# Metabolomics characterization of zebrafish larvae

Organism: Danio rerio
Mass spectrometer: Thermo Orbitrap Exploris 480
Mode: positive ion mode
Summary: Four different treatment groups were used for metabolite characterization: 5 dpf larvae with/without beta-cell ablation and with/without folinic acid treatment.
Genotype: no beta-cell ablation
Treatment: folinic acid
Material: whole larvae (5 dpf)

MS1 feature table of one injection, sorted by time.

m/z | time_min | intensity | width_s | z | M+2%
191.066 | 7.55 | 2.2e5 | 4 | - | -
214.067 | 7.55 | 2.2e5 | 4 | - | -
886.915 | 7.55 | 2.1e5 | 4 | - | -
163.110 | 7.55 | 2.1e5 | 7 | - | -
883.528 | 7.55 | 1.8e5 | 3 | - | -
230.045 | 7.55 | 1.3e5 | 4 | - | -
133.083 | 7.55 | 1.3e5 | 6 | - | -
334.091 | 7.55 | 1.1e5 | 3 | - | -
494.997 | 7.55 | 1.1e5 | 6 | - | -
167.099 | 7.55 | 1.1e5 | 4 | - | -
616.045 | 7.55 | 8.7e4 | 3 | - | -
306.177 | 7.55 | 8.7e4 | 4 | - | -
512.024 | 7.55 | 8.7e4 | 6 | - | -
98.975 | 7.55 | 8.5e4 | 9 | - | -
585.047 | 7.55 | 8.2e4 | 3 | - | -
887.068 | 7.55 | 7.7e4 | 5 | - | -
98.692 | 7.55 | 7.3e4 | 5 | - | -
528.298 | 7.55 | 7.1e4 | 4 | - | -
98.684 | 7.55 | 7.0e4 | 5 | - | -
888.455 | 7.57 | 6.0e5 | 5 | - | -
154.059 | 7.57 | 4.0e5 | 5 | - | -
888.532 | 7.57 | 3.9e5 | 5 | - | -
158.012 | 7.57 | 3.2e5 | 14 | - | -
883.681 | 7.57 | 2.1e5 | 4 | - | -
506.943 | 7.57 | 2.0e5 | 5 | - | -
888.608 | 7.57 | 1.4e5 | 7 | 1 | -
889.837 | 7.57 | 1.2e5 | 5 | - | -
102.034 | 7.57 | 1.1e5 | 11 | - | -
558.996 | 7.57 | 1.0e5 | 5 | - | -
98.667 | 7.57 | 9.1e4 | 5 | - | -
604.923 | 7.57 | 8.8e4 | 5 | - | -
112.076 | 7.57 | 8.7e4 | 7 | - | -
524.956 | 7.57 | 8.6e4 | 5 | - | -
199.001 | 7.57 | 8.4e4 | 18 | - | -
891.375 | 7.57 | 8.1e4 | 3 | - | -
344.134 | 7.57 | 8.1e4 | 3 | - | -
358.113 | 7.57 | 7.8e4 | 3 | - | -
98.675 | 7.57 | 7.7e4 | 4 | - | -
881.070 | 7.57 | 7.1e4 | 5 | - | -
563.950 | 7.57 | 7.0e4 | 5 | - | -
170.058 | 7.57 | 7.0e4 | 5 | - | -
144.102 | 7.58 | 2.3e5 | 6 | - | -
200.023 | 7.58 | 1.3e5 | 11 | - | -
505.004 | 7.58 | 1.3e5 | 8 | - | -
197.090 | 7.58 | 1.1e5 | 4 | - | -
184.094 | 7.58 | 8.6e4 | 5 | - | -
376.183 | 7.58 | 8.4e4 | 3 | - | -
496.015 | 7.59 | 4.6e5 | 4 | - | -
132.102 | 7.59 | 3.6e5 | 7 | - | -
886.840 | 7.59 | 1.1e5 | 5 | - | -
625.996 | 7.59 | 9.2e4 | 4 | - | -
618.984 | 7.59 | 8.8e4 | 4 | - | -
229.144 | 7.59 | 8.5e4 | 5 | - | -
305.109 | 7.59 | 8.0e4 | 3 | - | -
885.070 | 7.59 | 7.2e4 | 5 | - | -
488.235 | 7.60 | 3.2e5 | 4 | 1 | -
246.111 | 7.60 | 3.2e5 | 6 | - | -
515.329 | 7.60 | 2.4e5 | 5 | - | -
187.108 | 7.60 | 2.2e5 | 9 | - | -
649.022 | 7.60 | 2.1e5 | 5 | - | -
118.123 | 7.60 | 1.9e5 | 12 | - | -
886.684 | 7.60 | 1.7e5 | 6 | - | -
156.042 | 7.60 | 1.3e5 | 7 | - | -
505.961 | 7.60 | 1.2e5 | 5 | - | -
495.012 | 7.60 | 1.1e5 | 3 | - | -
196.125 | 7.60 | 1.0e5 | 5 | - | -
243.109 | 7.60 | 9.8e4 | 6 | - | -
207.053 | 7.60 | 7.7e4 | 9 | - | -
199.108 | 7.60 | 7.5e4 | 6 | - | -
164.008 | 7.61 | 1.6e5 | 5 | - | -
514.327 | 7.61 | 9.2e4 | 6 | - | -
197.129 | 7.62 | 5.0e5 | 5 | - | -
228.143 | 7.62 | 4.5e5 | 5 | - | -
79.043 | 7.62 | 3.0e5 | 2 | - | -
291.130 | 7.62 | 2.5e5 | 4 | - | -
283.045 | 7.62 | 2.1e5 | 5 | - | -
237.012 | 7.62 | 1.2e5 | 5 | - | -
611.067 | 7.62 | 7.8e4 | 4 | - | -
158.118 | 7.62 | 7.0e4 | 7 | - | -
217.107 | 7.62 | 7.0e4 | 7 | - | -
173.128 | 7.63 | 5.8e5 | 5 | 1 | -
74.060 | 7.63 | 3.5e5 | 7 | - | -
129.066 | 7.63 | 1.1e5 | 5 | - | -
78.067 | 7.63 | 1.0e5 | 14 | - | -
91.071 | 7.63 | 9.9e4 | 4 | - | -
534.173 | 7.63 | 8.9e4 | 4 | - | -
514.299 | 7.63 | 7.0e4 | 5 | - | -
539.017 | 7.64 | 4.6e5 | 5 | - | -
102.055 | 7.64 | 3.9e5 | 9 | - | -
79.043 | 7.64 | 3.7e5 | 4 | - | -
231.170 | 7.64 | 2.6e5 | 4 | - | -
152.071 | 7.64 | 1.9e5 | 5 | - | -
105.068 | 7.64 | 1.2e5 | 4 | - | -
91.057 | 7.64 | 1.1e5 | 3 | - | -
425.045 | 7.64 | 1.1e5 | 10 | - | -
563.978 | 7.64 | 8.6e4 | 6 | - | -
108.078 | 7.64 | 7.2e4 | 3 | - | -
195.122 | 7.64 | 6.9e4 | 12 | - | -
296.066 | 7.66 | 6.5e5 | 5 | 1 | -
252.144 | 7.66 | 5.0e5 | 9 | - | -
166.115 | 7.66 | 4.4e5 | 5 | - | -
181.106 | 7.66 | 4.1e5 | 5 | - | -
515.213 | 7.66 | 3.7e5 | 3 | - | -
166.102 | 7.66 | 3.2e5 | 4 | - | -
332.145 | 7.66 | 3.2e5 | 5 | - | -
189.123 | 7.66 | 2.6e5 | 5 | - | -
391.183 | 7.66 | 2.0e5 | 4 | - | -
183.128 | 7.66 | 1.9e5 | 4 | - | -
385.220 | 7.66 | 1.6e5 | 5 | - | -
227.139 | 7.66 | 1.5e5 | 5 | - | -
389.180 | 7.66 | 1.4e5 | 5 | - | -
190.119 | 7.66 | 1.4e5 | 11 | - | -
296.091 | 7.66 | 1.3e5 | 5 | - | -
424.192 | 7.66 | 1.1e5 | 3 | - | -
538.014 | 7.66 | 1.1e5 | 5 | - | -
196.097 | 7.66 | 1.0e5 | 4 | - | -
160.108 | 7.66 | 8.1e4 | 4 | - | -
165.111 | 7.66 | 7.6e4 | 3 | - | -
180.103 | 7.66 | 7.2e4 | 7 | - | -
218.114 | 7.66 | 7.1e4 | 5 | - | -
441.111 | 7.67 | 5.4e5 | 5 | 1 | -
454.135 | 7.67 | 1.4e5 | 5 | - | -
294.145 | 7.67 | 1.3e5 | 5 | - | -
459.146 | 7.67 | 1.1e5 | 4 | - | -
366.145 | 7.67 | 8.0e4 | 4 | - | -
122.097 | 7.68 | 1.2e5 | 4 | - | -
484.143 | 7.68 | 1.2e5 | 5 | - | -
462.182 | 7.68 | 1.0e5 | 3 | - | -
177.087 | 7.68 | 9.4e4 | 5 | - | -
520.158 | 7.69 | 5.0e5 | 5 | 1 | 9
305.134 | 7.69 | 1.9e5 | 5 | - | -
418.156 | 7.69 | 1.4e5 | 4 | - | -
519.155 | 7.69 | 1.4e5 | 6 | - | -
288.095 | 7.69 | 1.2e5 | 5 | - | -
377.167 | 7.69 | 1.0e5 | 7 | - | -
146.092 | 7.69 | 7.1e4 | 12 | - | -
202.072 | 7.69 | 7.0e4 | 5 | - | -
176.128 | 7.70 | 4.9e5 | 6 | 1 | -
440.120 | 7.70 | 4.8e5 | 4 | - | -
441.176 | 7.70 | 3.5e5 | 3 | - | -
381.080 | 7.70 | 3.2e5 | 5 | 1 | -
275.081 | 7.70 | 2.9e5 | 5 | - | -
304.162 | 7.70 | 2.6e5 | 4 | - | -
229.067 | 7.70 | 2.5e5 | 5 | - | -
85.028 | 7.70 | 2.0e5 | 4 | - | -
325.113 | 7.70 | 1.8e5 | 4 | - | -
89.055 | 7.70 | 1.8e5 | 7 | - | -
199.144 | 7.70 | 1.7e5 | 7 | - | -
261.102 | 7.70 | 1.5e5 | 9 | - | -
125.000 | 7.70 | 1.3e5 | 6 | - | -
210.072 | 7.70 | 1.3e5 | 6 | - | -
343.123 | 7.70 | 1.1e5 | 5 | - | -
507.133 | 7.70 | 1.1e5 | 5 | - | -
425.266 | 7.70 | 1.0e5 | 5 | - | -
332.157 | 7.70 | 8.9e4 | 4 | - | -
267.023 | 7.70 | 8.7e4 | 8 | - | -
145.050 | 7.70 | 8.5e4 | 5 | - | -
366.213 | 7.70 | 7.2e4 | 6 | - | -
670.067 | 7.70 | 7.1e4 | 4 | - | -
81.045 | 7.71 | 7.0e5 | 6 | - | -
169.058 | 7.71 | 6.6e5 | 6 | - | -
148.074 | 7.71 | 6.6e5 | 6 | 1 | -
222.029 | 7.71 | 6.2e5 | 7 | - | -
242.115 | 7.71 | 3.1e5 | 4 | - | -
76.076 | 7.71 | 3.1e5 | 6 | - | -
264.119 | 7.71 | 3.0e5 | 5 | - | -
410.221 | 7.71 | 2.4e5 | 5 | - | -
226.050 | 7.71 | 2.3e5 | 4 | - | -
153.090 | 7.71 | 2.2e5 | 6 | - | -
375.224 | 7.71 | 2.2e5 | 5 | - | -
654.073 | 7.71 | 1.8e5 | 7 | - | -
315.115 | 7.71 | 1.7e5 | 5 | - | -
341.128 | 7.71 | 1.6e5 | 7 | - | -
127.039 | 7.71 | 1.3e5 | 5 | - | -
325.093 | 7.71 | 1.3e5 | 7 | - | -
289.092 | 7.71 | 1.3e5 | 2 | - | -
198.124 | 7.71 | 1.2e5 | 5 | - | -
193.155 | 7.71 | 9.9e4 | 4 | - | -
548.172 | 7.71 | 9.8e4 | 3 | - | -
439.117 | 7.71 | 9.5e4 | 5 | - | -
97.028 | 7.71 | 8.4e4 | 5 | - | -
691.069 | 7.71 | 8.0e4 | 8 | - | -
144.138 | 7.71 | 7.3e4 | 8 | - | -
131.047 | 7.71 | 7.0e4 | 6 | - | -
242.127 | 7.71 | 7.0e4 | 4 | - | -
107.078 | 7.71 | 7.0e4 | 7 | - | -
198.052 | 7.72 | 2.4e5 | 4 | - | -
185.032 | 7.72 | 2.3e5 | 6 | - | -
185.071 | 7.72 | 2.1e5 | 6 | - | -
399.129 | 7.72 | 2.0e5 | 4 | - | -
135.060 | 7.72 | 1.8e5 | 6 | - | -
222.077 | 7.72 | 1.6e5 | 4 | - | -
238.045 | 7.72 | 1.5e5 | 5 | - | -
362.133 | 7.72 | 1.5e5 | 4 | - | -
152.081 | 7.72 | 1.4e5 | 7 | - | -
331.092 | 7.72 | 1.2e5 | 5 | - | -
171.076 | 7.72 | 1.2e5 | 5 | - | -
254.019 | 7.72 | 8.6e4 | 5 | - | -
369.213 | 7.72 | 7.3e4 | 5 | - | -
300.195 | 7.72 | 7.2e4 | 7 | - | -
86.096 | 7.73 | 1.1e5 | 29 | - | -
293.146 | 7.73 | 8.9e4 | 5 | - | -
385.129 | 7.75 | 2.2e5 | 7 | - | -
184.091 | 7.75 | 1.1e5 | 5 | - | -
448.166 | 7.75 | 1.1e5 | 3 | - | -
204.098 | 7.75 | 9.0e4 | 5 | - | -
171.113 | 7.75 | 8.4e4 | 7 | - | -
266.064 | 7.75 | 8.2e4 | 7 | - | -
124.087 | 7.76 | 7.0e5 | 2 | - | -
213.124 | 7.76 | 5.3e5 | 5 | - | -
256.150 | 7.76 | 2.9e5 | 5 | - | -
276.155 | 7.76 | 1.7e5 | 5 | - | -
322.187 | 7.76 | 7.6e4 | 7 | - | -
361.183 | 7.77 | 4.9e5 | 5 | 1 | -
377.203 | 7.77 | 2.1e5 | 5 | 1 | -
258.145 | 7.77 | 1.9e5 | 5 | - | -
418.230 | 7.77 | 1.8e5 | 4 | 1 | -
110.057 | 7.77 | 1.7e5 | 5 | - | -
102.091 | 7.77 | 1.6e5 | 15 | - | -
115.087 | 7.77 | 1.1e5 | 18 | - | -
83.060 | 7.77 | 1.1e5 | 7 | - | -
196.073 | 7.77 | 9.9e4 | 9 | - | -
273.149 | 7.77 | 8.1e4 | 5 | - | -
327.112 | 7.77 | 7.6e4 | 10 | - | -
108.054 | 7.77 | 7.1e4 | 4 | - | -
88.039 | 7.78 | 4.9e5 | 6 | - | -
432.122 | 7.78 | 4.1e5 | 5 | 1 | -
107.053 | 7.78 | 3.6e5 | 5 | - | -
259.085 | 7.78 | 2.5e5 | 8 | - | -
389.215 | 7.78 | 2.2e5 | 5 | - | -
277.109 | 7.78 | 2.2e5 | 6 | - | -
267.070 | 7.78 | 1.9e5 | 7 | - | -
202.065 | 7.78 | 1.0e5 | 8 | - | -
371.113 | 7.78 | 9.0e4 | 6 | - | -
192.123 | 7.78 | 8.4e4 | 21 | - | -
106.045 | 7.78 | 8.4e4 | 4 | - | -
586.320 | 7.78 | 7.5e4 | 4 | - | -
304.032 | 7.78 | 7.5e4 | 8 | - | -
168.077 | 7.79 | 4.6e5 | 13 | 1 | -
87.055 | 7.79 | 3.7e5 | 8 | - | -
185.114 | 7.79 | 1.9e5 | 6 | - | -
116.034 | 7.79 | 9.2e4 | 8 | - | -
167.090 | 7.79 | 8.1e4 | 5 | - | -
81.045 | 7.80 | 6.4e5 | 5 | - | -
139.068 | 7.80 | 6.0e5 | 8 | - | -
163.071 | 7.80 | 1.3e5 | 6 | - | -
280.108 | 7.81 | 7.1e4 | 8 | - | -
333.177 | 7.82 | 3.4e5 | 5 | 1 | -
441.155 | 7.82 | 3.1e5 | 5 | 1 | -
134.064 | 7.82 | 2.3e5 | 9 | - | -
260.102 | 7.82 | 1.8e5 | 7 | - | -
386.113 | 7.82 | 1.8e5 | 6 | 1 | -
173.092 | 7.82 | 1.7e5 | 9 | - | -
285.176 | 7.82 | 1.6e5 | 10 | - | -
391.194 | 7.82 | 1.2e5 | 4 | - | -
241.132 | 7.82 | 1.1e5 | 6 | - | -
298.097 | 7.82 | 9.3e4 | 5 | - | -
227.114 | 7.82 | 8.7e4 | 5 | - | -
198.087 | 7.84 | 4.9e5 | 27 | - | -
262.051 | 7.84 | 2.4e5 | 14 | - | -
159.088 | 7.84 | 1.9e5 | 6 | - | -
338.145 | 7.84 | 1.8e5 | 7 | - | -
253.130 | 7.84 | 1.4e5 | 17 | - | -
190.082 | 7.84 | 1.1e5 | 4 | - | -
112.051 | 7.84 | 7.2e4 | 21 | - | -
166.072 | 7.85 | 7.1e4 | 25 | - | -
264.119 | 7.86 | 4.6e5 | 6 | 1 | -
363.188 | 7.86 | 2.0e5 | 6 | 1 | -
282.156 | 7.86 | 1.6e5 | 6 | 1 | -
101.017 | 7.86 | 8.8e4 | 15 | - | -
360.221 | 7.87 | 7.4e4 | 8 | - | -
114.066 | 7.88 | 6.1e5 | 13 | - | -
88.076 | 7.89 | 6.9e5 | 13 | - | -
475.177 | 7.89 | 1.0e5 | 5 | - | -
343.124 | 7.91 | 4.4e5 | 5 | 1 | -
85.028 | 7.91 | 1.1e5 | 5 | - | -
460.240 | 7.91 | 1.1e5 | 6 | 1 | -
244.141 | 7.91 | 7.8e4 | 6 | - | -
360.150 | 7.92 | 6.5e5 | 5 | 1 | -
365.106 | 7.92 | 4.6e5 | 5 | 1 | -
266.124 | 7.92 | 3.3e5 | 6 | 1 | -
381.080 | 7.92 | 2.0e5 | 6 | 1 | -
325.113 | 7.92 | 1.8e5 | 5 | 1 | -
286.140 | 7.92 | 1.3e5 | 7 | - | -
163.060 | 7.92 | 7.7e4 | 5 | - | -
145.050 | 7.92 | 7.2e4 | 6 | - | -
310.176 | 7.93 | 2.0e5 | 7 | 1 | -
156.068 | 7.93 | 1.5e5 | 4 | - | -
216.134 | 7.93 | 7.1e4 | 5 | - | -
302.135 | 7.93 | 7.0e4 | 6 | - | -
359.193 | 7.94 | 3.9e5 | 6 | 1 | -
367.066 | 7.94 | 2.7e5 | 26 | 1 | -
408.232 | 7.94 | 2.1e5 | 7 | - | -
393.250 | 7.94 | 1.6e5 | 6 | - | -
303.031 | 7.94 | 1.4e5 | 7 | - | -
294.181 | 7.94 | 1.3e5 | 6 | - | -
361.183 | 7.94 | 7.9e4 | 5 | - | -
252.109 | 7.95 | 1.2e5 | 17 | - | -
122.081 | 7.95 | 8.4e4 | 24 | - | -
81.045 | 7.96 | 5.7e5 | 7 | - | -
320.184 | 7.96 | 4.8e5 | 5 | - | -
304.162 | 7.96 | 4.1e5 | 6 | - | -
364.703 | 7.96 | 2.3e5 | 7 | 2 | -
280.128 | 7.96 | 1.3e5 | 6 | - | -
319.180 | 7.96 | 9.4e4 | 5 | - | -
387.199 | 7.96 | 8.1e4 | 6 | - | -
270.101 | 7.98 | 7.2e4 | 7 | - | -
124.087 | 7.99 | 6.2e5 | 4 | - | -
111.055 | 7.99 | 6.0e5 | 10 | 1 | -
351.176 | 7.99 | 1.7e5 | 6 | 1 | -
165.088 | 7.99 | 1.6e5 | 25 | - | -
377.146 | 7.99 | 1.5e5 | 6 | - | -
371.187 | 7.99 | 1.4e5 | 5 | - | -
246.206 | 7.99 | 1.2e5 | 21 | - | -
290.184 | 8.00 | 5.9e5 | 5 | - | -
85.076 | 8.00 | 4.6e5 | 11 | - | -
170.092 | 8.00 | 4.2e5 | 13 | 1 | -
272.018 | 8.00 | 3.8e5 | 70 | - | -
108.056 | 8.00 | 3.0e5 | 11 | 1 | -
157.074 | 8.00 | 2.8e5 | 23 | - | -
280.139 | 8.00 | 1.9e5 | 6 | 1 | -
274.013 | 8.00 | 1.5e5 | 69 | 1 | -
289.180 | 8.00 | 1.2e5 | 5 | - | -
369.061 | 8.00 | 1.0e5 | 25 | - | -
200.197 | 8.00 | 9.7e4 | 24 | - | -
100.063 | 8.00 | 8.1e4 | 6 | - | -
130.098 | 8.00 | 8.0e4 | 15 | - | -
340.198 | 8.01 | 2.4e5 | 5 | 1 | -
103.087 | 8.01 | 1.1e5 | 6 | - | -
152.057 | 8.01 | 1.0e5 | 47 | - | -
305.165 | 8.01 | 7.2e4 | 8 | - | -
81.045 | 8.02 | 5.2e5 | 6 | - | -
105.110 | 8.02 | 2.2e5 | 2 | - | -
359.168 | 8.02 | 8.0e4 | 5 | - | -
305.229 | 8.03 | 1.4e5 | 6 | - | -
275.165 | 8.05 | 7.7e4 | 6 | - | -
156.069 | 8.06 | 1.7e5 | 13 | - | -
104.102 | 8.06 | 1.1e5 | 3 | - | -
104.102 | 8.06 | 9.2e4 | 2 | - | -
284.122 | 8.06 | 8.9e4 | 6 | - | -
229.058 | 8.08 | 8.9e4 | 6 | - | -
268.104 | 8.09 | 1.7e5 | 24 | 1 | -
340.140 | 8.09 | 7.9e4 | 6 | - | -
105.104 | 8.10 | 1.0e5 | 5 | - | -
197.103 | 8.10 | 8.3e4 | 9 | - | -
114.066 | 8.12 | 6.0e5 | 10 | - | -
81.045 | 8.12 | 5.3e5 | 12 | - | -
260.197 | 8.12 | 4.3e5 | 16 | 1 | -
385.726 | 8.12 | 1.4e5 | 8 | 2 | -
230.158 | 8.13 | 1.6e5 | 6 | - | -
241.130 | 8.14 | 3.2e5 | 5 | 1 | -
129.102 | 8.14 | 9.2e4 | 14 | - | -
540.264 | 8.15 | 1.4e5 | 6 | - | -
276.192 | 8.15 | 1.3e5 | 5 | 1 | -
261.156 | 8.16 | 8.4e4 | 6 | - | -
116.107 | 8.17 | 5.5e5 | 6 | - | -
110.071 | 8.20 | 6.0e5 | 3 | - | -
104.102 | 8.20 | 2.3e5 | 11 | - | -
116.107 | 8.21 | 6.8e5 | 6 | 1 | -
249.107 | 8.21 | 2.0e5 | 6 | - | -
245.105 | 8.21 | 1.6e5 | 6 | - | -
290.183 | 8.21 | 9.0e4 | 7 | - | -
239.150 | 8.21 | 8.8e4 | 8 | - | -
269.093 | 8.22 | 4.2e5 | 7 | - | -
237.090 | 8.22 | 1.3e5 | 7 | 1 | -
238.076 | 8.22 | 1.2e5 | 7 | - | -
285.067 | 8.22 | 9.1e4 | 6 | - | -
263.106 | 8.22 | 8.2e4 | 10 | - | -
268.090 | 8.22 | 8.0e4 | 7 | - | -
245.057 | 8.23 | 2.8e5 | 9 | 1 | -
198.114 | 8.23 | 1.8e5 | 7 | - | -
182.110 | 8.23 | 1.1e5 | 7 | - | -
182.097 | 8.23 | 8.8e4 | 6 | - | -
135.088 | 8.23 | 8.8e4 | 8 | - | -
222.102 | 8.24 | 5.6e5 | 8 | - | -
199.123 | 8.24 | 1.5e5 | 6 | - | -
368.064 | 8.24 | 8.2e4 | 8 | - | -
221.099 | 8.24 | 7.4e4 | 6 | - | -
242.642 | 8.25 | 1.9e5 | 6 | 2 | -
484.277 | 8.25 | 8.0e4 | 6 | 1 | -
248.161 | 8.25 | 7.3e4 | 6 | - | -
114.066 | 8.27 | 5.5e5 | 13 | - | -
274.188 | 8.29 | 6.7e5 | 6 | 1 | -
290.209 | 8.29 | 1.1e5 | 6 | - | -
90.091 | 8.31 | 1.8e5 | 19 | - | -
279.157 | 8.31 | 8.9e4 | 15 | - | -
118.086 | 8.33 | 4.8e5 | 10 | - | -
156.069 | 8.33 | 1.1e5 | 9 | - | -
262.151 | 8.34 | 3.2e5 | 6 | 1 | -
178.059 | 8.35 | 2.7e5 | 61 | - | -
428.262 | 8.35 | 1.9e5 | 6 | 1 | -
708.337 | 8.35 | 1.1e5 | 5 | - | -
234.145 | 8.36 | 1.1e5 | 6 | - | -
401.106 | 8.36 | 7.2e4 | 7 | 1 | -
118.086 | 8.37 | 5.3e5 | 10 | - | -
85.076 | 8.39 | 6.2e5 | 13 | - | -
120.102 | 8.41 | 5.7e5 | 4 | - | -
246.181 | 8.45 | 1.4e5 | 8 | 1 | -
102.091 | 8.47 | 1.9e5 | 13 | 1 | -
215.125 | 8.48 | 9.7e4 | 17 | - | -
